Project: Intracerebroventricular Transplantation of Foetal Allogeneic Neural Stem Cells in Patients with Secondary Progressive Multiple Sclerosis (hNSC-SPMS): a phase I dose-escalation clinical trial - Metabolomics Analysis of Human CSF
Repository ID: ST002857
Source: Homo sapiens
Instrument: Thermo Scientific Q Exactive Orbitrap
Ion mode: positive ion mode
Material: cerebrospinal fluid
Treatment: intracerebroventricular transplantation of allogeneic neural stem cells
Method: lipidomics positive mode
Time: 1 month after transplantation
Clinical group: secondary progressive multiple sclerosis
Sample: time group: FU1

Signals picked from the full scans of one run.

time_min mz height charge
3.16 224.098 2.2e4 -
3.16 203.034 2.1e4 -
3.16 237.065 2.0e4 -
3.16 256.964 1.5e4 -
3.18 317.022 2.4e4 -
3.20 329.007 2.5e5 -
3.20 721.507 2.4e5 1
3.20 559.132 1.4e5 -
3.20 423.214 1.4e5 1
3.20 262.982 1.1e5 -
3.20 483.272 9.8e4 -
3.20 597.011 9.0e4 -
3.20 750.559 9.0e4 1
3.20 363.157 7.1e4 -
3.20 241.036 6.7e4 -
3.20 680.481 4.9e4 -
3.20 471.215 4.5e4 -
3.20 764.574 4.2e4 -
3.20 198.989 3.6e4 -
3.20 205.067 3.1e4 -
3.20 183.012 2.9e4 -
3.20 261.131 2.4e4 -
3.20 206.028 2.4e4 -
3.20 379.131 2.1e4 -
3.20 353.267 1.8e4 -
3.20 227.056 1.6e4 -
3.22 512.504 6.1e4 -
3.22 200.997 2.9e4 -
3.22 263.152 1.9e4 -
3.22 244.115 1.8e4 -
3.22 656.583 1.7e4 -
3.24 550.629 1.1e5 1
3.24 237.138 5.0e4 -
3.24 200.034 2.0e4 -
3.24 266.145 1.9e4 -
3.26 175.064 7.3e4 -
3.26 218.107 6.5e4 -
3.26 220.095 6.0e4 -
3.26 345.100 5.9e4 -
3.26 204.090 5.5e4 -
3.26 205.086 3.5e4 -
3.26 177.018 2.4e4 -
3.29 551.504 3.6e4 -
3.29 303.053 3.4e4 -
3.29 377.080 2.2e4 -
3.29 179.048 2.2e4 -
3.29 219.127 2.2e4 -
3.29 201.109 1.8e4 -
3.29 217.075 1.7e4 -
3.29 361.078 1.6e4 -
3.29 222.093 1.6e4 -
3.29 266.172 1.5e4 -
3.31 540.536 7.7e4 1
3.31 219.066 4.4e4 -
3.31 217.111 2.4e4 -
3.31 457.154 2.1e4 -
3.31 277.169 2.0e4 -
3.31 178.050 1.6e4 -
3.31 258.138 1.6e4 -
3.31 364.077 1.6e4 -
3.31 197.079 1.5e4 -
3.33 183.062 5.7e4 -
3.33 203.093 3.9e4 -
3.33 239.126 2.6e4 -
3.33 602.490 1.8e4 -
3.33 238.061 1.4e4 -
3.35 579.535 8.1e4 1
3.35 614.572 5.2e4 -
3.35 475.165 3.8e4 -
3.35 221.099 3.6e4 -
3.35 710.962 2.0e4 -
3.35 279.123 1.9e4 -
3.35 265.143 1.8e4 -
3.37 260.154 3.6e4 -
3.37 279.184 2.2e4 -
3.39 235.122 5.1e4 -
3.39 568.567 4.2e4 -
3.39 612.985 3.6e4 -
3.39 694.988 2.6e4 -
3.39 480.927 2.5e4 -
3.39 175.986 1.7e4 -
3.39 185.129 1.3e4 -
3.42 546.956 7.1e4 -
3.42 341.305 4.3e4 -
3.42 656.583 4.1e4 -
3.42 366.976 3.5e4 -
3.42 197.029 2.0e4 -
3.42 776.991 1.7e4 -
3.42 496.341 1.6e4 -
3.42 614.484 1.5e4 -
3.44 647.459 8.9e4 1
3.44 607.566 6.3e4 1
3.44 642.604 5.2e4 -
3.44 601.487 3.2e4 -
3.44 259.097 1.5e4 -
3.46 218.070 1.1e5 -
3.46 684.614 4.0e4 -
3.46 738.592 2.8e4 1
3.46 203.063 2.7e4 -
3.46 596.598 2.4e4 -
3.46 221.045 1.8e4 -
3.48 284.972 1.8e5 -
3.48 530.982 8.4e4 -
3.48 202.969 6.1e4 -
3.48 464.953 6.0e4 -
3.48 218.943 3.4e4 -
3.48 316.921 2.8e4 -
3.48 263.092 2.6e4 -
3.48 382.950 2.5e4 -
3.48 1054.298 2.5e4 -
3.48 266.120 1.7e4 -
3.48 202.068 1.6e4 -
3.50 239.076 3.1e4 -
3.50 176.023 3.0e4 -
3.50 1128.317 2.7e4 1
3.50 156.042 1.9e4 -
3.50 238.105 1.6e4 -
3.53 660.614 1.1e5 1
3.53 448.979 7.8e4 -
3.53 382.171 3.8e4 -
3.53 685.636 2.9e4 1
3.53 1203.337 2.8e4 -
3.53 712.645 2.4e4 -
3.53 255.103 1.5e4 -
3.53 423.178 1.5e4 -
3.55 441.225 2.1e5 1
3.55 300.946 8.0e4 -
3.55 490.229 3.4e4 -
3.55 644.933 2.3e4 -
3.55 493.101 1.8e4 -
3.55 792.965 1.6e4 -
3.57 727.682 7.4e4 1
3.57 740.676 2.7e4 -
3.57 809.667 1.8e4 -
3.59 674.630 3.5e4 1
3.59 628.959 3.3e4 -
3.59 351.002 1.9e4 -
3.61 768.708 5.8e4 1
3.61 804.711 4.3e4 1
3.61 794.723 3.6e4 -
3.61 699.650 2.7e4 -
3.61 453.225 2.4e4 -
3.61 657.605 2.1e4 -
3.61 240.076 1.8e4 -
3.63 381.167 1.6e5 -
3.63 769.674 1.2e5 1
3.63 782.723 4.8e4 -
3.63 964.738 4.1e4 -
3.63 559.494 2.4e4 -
3.63 467.243 2.3e4 -
3.63 171.113 1.3e4 -
3.63 424.364 1.3e4 -
3.63 238.061 1.2e4 -
3.63 323.164 1.1e4 -
3.66 796.739 7.7e4 1
3.66 822.754 3.5e4 -
3.66 848.770 3.2e4 -
3.66 136.940 2.5e4 -
3.68 824.770 9.2e4 1
3.68 810.755 5.1e4 1
3.68 966.752 1.8e4 -
3.68 260.928 1.5e4 -
3.70 902.817 4.1e4 -
3.70 876.800 3.7e4 1
3.70 838.786 3.3e4 -
3.70 850.785 3.3e4 1
3.70 904.831 1.6e4 -
3.70 551.503 1.6e4 -
3.70 241.216 1.3e4 -
3.70 439.189 1.1e4 -
3.72 489.225 1.0e5 -
3.72 968.770 5.1e4 1
3.72 852.801 4.1e4 -
3.72 531.272 3.0e4 -
3.72 457.199 1.8e4 -
3.72 470.254 1.5e4 -
3.72 575.106 1.4e4 -
3.72 153.102 1.2e4 -
3.74 310.311 6.9e4 1
3.74 527.320 6.2e4 1
3.74 360.208 4.8e4 -
3.74 156.158 2.8e4 -
3.74 394.346 1.6e4 -
3.74 241.173 1.3e4 -
3.74 540.448 1.3e4 -
3.74 604.327 1.3e4 -
3.74 559.132 1.1e4 -
3.74 163.075 1.1e4 -
3.76 184.170 3.1e4 -
3.76 336.326 2.5e4 -
3.76 1116.996 2.1e4 -
3.76 734.390 2.0e4 -
3.76 342.178 1.9e4 -
3.76 679.367 1.3e4 -
3.76 144.102 1.2e4 -
3.79 937.861 1.0e5 1
3.79 972.899 6.1e4 1
3.79 478.281 5.0e4 -
3.79 462.294 3.6e4 -
3.79 312.326 2.5e4 -
3.79 908.863 1.8e4 -
3.79 768.411 1.5e4 -
3.79 430.244 1.5e4 -
3.79 279.232 1.3e4 -
3.79 288.253 1.2e4 -
3.81 562.930 3.3e4 -
3.81 142.123 1.4e4 -
3.81 244.191 1.3e4 -
3.81 302.944 1.1e4 -
3.81 185.129 1.1e4 -
3.83 316.321 2.8e4 -
3.83 450.249 2.3e4 -
3.83 261.149 2.2e4 -
3.83 1117.999 2.0e4 -
3.83 794.447 1.8e4 -
3.83 1081.958 1.5e4 1
3.85 401.196 1.6e4 -
3.85 590.427 1.1e4 -
3.85 181.170 1.1e4 -
3.87 285.298 1.2e5 -
3.87 396.175 1.2e4 -
3.87 642.210 1.1e4 -
3.92 257.267 1.7e5 1
3.92 383.222 2.5e4 -
3.92 432.247 2.2e4 -
3.92 449.273 2.0e4 -
3.94 394.180 3.9e4 -
3.94 202.180 1.5e4 -
3.94 174.149 1.1e4 -
3.96 239.225 1.0e4 -
3.96 372.319 9.9e3 -
3.98 276.902 9.0e3 -
4.00 245.186 1.2e4 -
4.00 735.393 9.7e3 -
4.02 226.180 3.9e4 -
4.02 158.154 1.6e4 -
4.02 1285.185 1.5e4 1
4.02 413.192 9.9e3 -
4.05 378.200 8.1e4 -
4.05 526.282 2.2e4 -
4.05 227.083 2.1e4 -
4.05 706.210 1.2e4 -
4.05 211.194 1.2e4 -
4.05 432.237 1.2e4 -
4.07 431.243 9.1e4 -
4.07 297.290 1.1e4 -
4.07 672.241 1.1e4 -
4.09 238.061 1.1e4 -
4.09 552.208 9.3e3 -
4.13 420.247 9.3e4 -
4.13 211.144 1.5e4 -
4.13 344.353 1.2e4 -
4.13 468.215 1.2e4 -
4.15 220.170 1.5e4 -
4.15 343.296 1.4e4 -
4.20 378.218 5.1e4 -
4.20 702.400 3.4e4 -
4.20 473.290 2.2e4 -
4.20 340.358 1.4e4 -
4.20 318.300 1.0e4 -
4.22 412.189 3.9e4 -
4.22 661.358 2.2e4 -
4.22 540.448 1.4e4 -
4.22 322.319 1.4e4 -
4.24 136.084 1.3e4 -
4.26 173.096 3.9e4 -
4.26 201.072 2.2e4 -
4.26 463.163 2.1e4 -
4.26 202.068 1.5e4 -
4.26 196.059 1.2e4 -
4.29 477.189 6.2e4 1
4.29 451.120 5.1e4 -
4.29 161.096 2.9e4 -
4.29 438.142 2.4e4 -
4.29 305.075 1.6e4 -
4.29 493.101 1.5e4 -
4.29 454.236 1.2e4 -
4.29 323.164 1.2e4 -
4.31 251.164 2.5e5 -
4.31 419.262 1.3e5 -
4.31 135.081 1.1e5 -
4.31 160.046 4.2e4 -
4.31 243.119 2.8e4 -
4.31 257.168 2.5e4 -
4.31 504.208 2.2e4 -
4.31 452.395 1.7e4 -
4.31 442.179 1.5e4 -
4.31 286.302 1.5e4 -
4.31 304.079 1.3e4 -
4.31 197.054 1.2e4 -
4.31 205.117 1.2e4 -
4.33 141.139 8.2e4 -
4.33 205.004 4.8e4 -
4.33 290.269 3.4e4 -
4.33 170.154 3.0e4 -
4.33 430.259 2.8e4 -
4.33 694.988 2.1e4 -
4.33 519.236 1.5e4 -
4.33 240.232 1.4e4 -
4.33 647.459 1.2e4 -
4.35 264.148 3.0e4 -
4.35 721.414 1.6e4 -
4.35 248.051 1.6e4 -
4.35 452.123 1.4e4 -
4.37 441.176 4.1e4 -
4.37 433.109 2.8e4 1
4.37 303.052 1.9e4 -
4.37 595.203 1.7e4 -
4.37 300.168 1.6e4 -
4.37 552.209 1.5e4 -
4.37 168.037 1.5e4 -
4.37 546.400 1.5e4 -
4.39 252.168 4.2e4 -
4.39 413.232 2.9e4 -
4.39 501.234 2.7e4 -
4.39 493.259 2.7e4 -
4.39 468.265 2.2e4 -
4.39 399.166 2.1e4 -
4.39 420.265 2.1e4 -
4.39 493.167 2.0e4 -
4.39 387.180 1.8e4 -
4.39 302.305 1.7e4 -
4.39 198.185 1.6e4 -
4.39 329.175 1.5e4 -
4.39 556.442 1.5e4 -
4.39 614.484 1.4e4 -
4.39 217.012 1.3e4 -
4.39 181.170 1.2e4 -
4.42 525.189 3.5e4 1
4.42 538.317 2.2e4 -
4.44 203.093 3.7e4 -
4.44 241.098 1.4e4 -
4.44 156.138 1.2e4 -
4.46 479.320 1.4e5 -
4.46 574.317 5.0e4 -
4.46 570.458 2.0e4 -
4.46 359.186 1.9e4 -
4.46 193.007 1.7e4 -
4.48 169.170 2.0e5 1
4.48 526.317 1.8e5 -
4.48 262.150 1.4e5 -
4.48 220.103 6.4e4 -
4.48 299.164 6.0e4 -
4.48 274.274 5.4e4 -
4.48 417.132 3.3e4 -
4.48 502.236 2.7e4 -
4.48 415.153 2.1e4 -
4.48 379.131 1.8e4 -
4.48 679.014 1.4e4 -
4.48 379.202 1.4e4 -
4.48 424.364 1.4e4 -
4.48 241.173 1.4e4 -
4.50 130.159 1.1e5 -
4.50 341.175 6.9e4 -
4.50 167.154 6.8e4 -
4.50 290.082 6.5e4 -
4.50 251.128 5.8e4 -
4.50 419.227 3.6e4 -
4.50 238.105 2.7e4 -
4.50 490.317 2.5e4 -
4.50 401.232 2.3e4 -
4.50 382.950 1.9e4 -
4.50 762.457 1.7e4 -
4.50 284.186 1.4e4 -
4.50 540.447 1.4e4 -
4.50 216.053 1.2e4 -
4.52 436.234 1.2e5 -
4.52 437.139 6.2e4 -
4.52 642.343 5.7e4 -
4.52 480.323 2.5e4 -
4.52 225.209 1.9e4 -
4.52 212.037 1.8e4 -
4.52 197.054 1.4e4 -
4.52 722.507 1.3e4 -
4.52 433.332 1.3e4 -
4.52 187.057 1.1e4 -
4.55 155.154 2.4e5 -
4.55 247.051 1.6e5 -
4.55 575.320 2.6e4 -
4.55 421.250 1.8e4 -
4.55 460.128 1.7e4 -
4.55 497.154 1.5e4 -
4.55 367.377 1.4e4 -
4.55 288.254 1.4e4 -
4.55 764.179 1.3e4 -
4.55 279.232 1.2e4 -
4.57 418.223 1.3e5 -
4.57 397.142 2.3e4 -
4.57 419.128 1.5e4 -
4.57 590.427 1.4e4 -
4.57 776.232 1.4e4 -
4.57 211.194 1.2e4 -
4.59 225.196 4.8e4 -
4.59 271.051 3.6e4 -
4.59 239.101 3.0e4 -
4.59 271.227 1.4e4 -
4.59 222.101 1.4e4 -
4.59 131.163 1.2e4 -
4.61 660.353 5.1e4 -
4.61 468.390 2.1e4 -
